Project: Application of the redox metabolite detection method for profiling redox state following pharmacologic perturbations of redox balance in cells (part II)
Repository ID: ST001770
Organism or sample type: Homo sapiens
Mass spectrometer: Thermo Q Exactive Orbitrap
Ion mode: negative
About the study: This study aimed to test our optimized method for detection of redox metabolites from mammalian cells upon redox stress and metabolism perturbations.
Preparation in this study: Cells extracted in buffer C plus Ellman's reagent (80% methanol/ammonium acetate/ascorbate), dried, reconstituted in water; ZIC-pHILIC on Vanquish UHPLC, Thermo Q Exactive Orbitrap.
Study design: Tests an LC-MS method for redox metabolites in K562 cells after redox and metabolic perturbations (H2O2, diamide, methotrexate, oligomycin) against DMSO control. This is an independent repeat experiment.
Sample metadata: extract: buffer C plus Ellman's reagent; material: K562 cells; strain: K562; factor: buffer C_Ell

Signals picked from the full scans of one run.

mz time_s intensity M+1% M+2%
196.986 510 1.6e5 - -
369.121 510 1.5e5 - -
229.012 510 1.4e5 - -
230.003 510 1.3e5 - -
593.942 510 1.2e5 - -
372.012 510 1.1e5 - -
362.993 510 1.1e5 - -
561.971 510 1.0e5 - -
511.110 510 8.6e4 - -
373.078 510 8.4e4 - -
300.040 510 8.3e4 - -
378.085 510 7.8e4 - -
242.104 510 7.5e4 - -
412.905 510 7.2e4 - -
94.925 512 1.0e6 - -
174.013 512 8.7e5 - -
83.014 512 7.2e5 - -
145.009 512 6.6e5 - -
146.867 512 6.4e5 - -
144.870 512 6.1e5 - -
209.989 512 6.0e5 - -
130.015 512 5.8e5 - -
130.889 512 4.7e5 - -
168.836 512 2.9e5 - -
132.868 512 2.9e5 - -
227.104 512 2.4e5 - -
148.864 512 1.5e5 - -
247.047 512 1.3e5 - -
293.010 512 1.1e5 - -
246.047 512 1.1e5 - -
396.972 512 1.0e5 - -
226.958 512 9.8e4 - -
641.715 512 8.1e4 - -
244.023 514 1.0e6 10 29
321.049 514 2.1e5 6 -
245.007 515 1.1e6 17 35
182.010 515 7.9e5 - -
170.833 515 5.3e5 - -
226.987 515 4.8e5 - -
100.012 515 4.2e5 - -
72.943 515 3.4e5 - -
227.015 515 2.8e5 - -
134.046 515 2.4e5 - -
172.830 515 2.2e5 - -
233.044 515 1.9e5 - -
547.088 515 1.7e5 - -
328.169 515 1.7e5 - -
319.006 515 1.6e5 - -
134.865 515 1.5e5 - -
170.997 515 1.2e5 - -
235.041 515 1.1e5 - -
358.126 515 1.1e5 - -
249.025 515 1.1e5 - -
222.992 515 1.0e5 - -
275.013 515 9.9e4 - -
237.061 515 9.6e4 - -
397.965 515 9.3e4 - -
227.087 515 8.8e4 - -
349.073 515 8.3e4 - -
403.094 516 1.3e5 - -
215.042 517 1.1e6 - -
88.004 517 7.6e5 - -
162.839 517 6.7e5 - -
229.977 517 6.1e5 - -
144.002 517 6.1e5 - -
105.019 517 6.1e5 - -
160.842 517 5.6e5 - -
215.047 517 5.1e5 - -
174.041 517 4.4e5 - -
213.982 517 4.3e5 - -
286.003 517 2.8e5 - -
175.014 517 2.5e5 - -
127.004 517 2.3e5 - -
164.836 517 2.2e5 - -
207.034 517 2.1e5 - -
371.084 517 1.5e5 - -
323.063 517 1.4e5 - -
230.067 517 1.3e5 - -
596.077 517 1.0e5 - -
277.944 517 8.9e4 - -
546.171 517 8.5e4 - -
366.110 518 7.8e5 - -
298.115 519 4.0e5 - -
74.025 519 3.8e5 - -
119.054 519 3.4e5 - -
193.024 519 2.3e5 - -
272.944 519 2.2e5 - -
223.997 519 1.8e5 - -
547.169 519 1.6e5 12 -
347.076 519 1.1e5 - -
366.058 519 1.1e5 - -
261.062 519 1.0e5 - -
226.958 519 9.8e4 - -
427.127 519 8.8e4 - -
385.116 519 7.9e4 - -
447.139 519 6.8e4 - -
380.048 519 6.8e4 - -
239.963 519 6.7e4 - -
242.007 519 6.2e4 - -
397.080 520 1.7e5 6 -
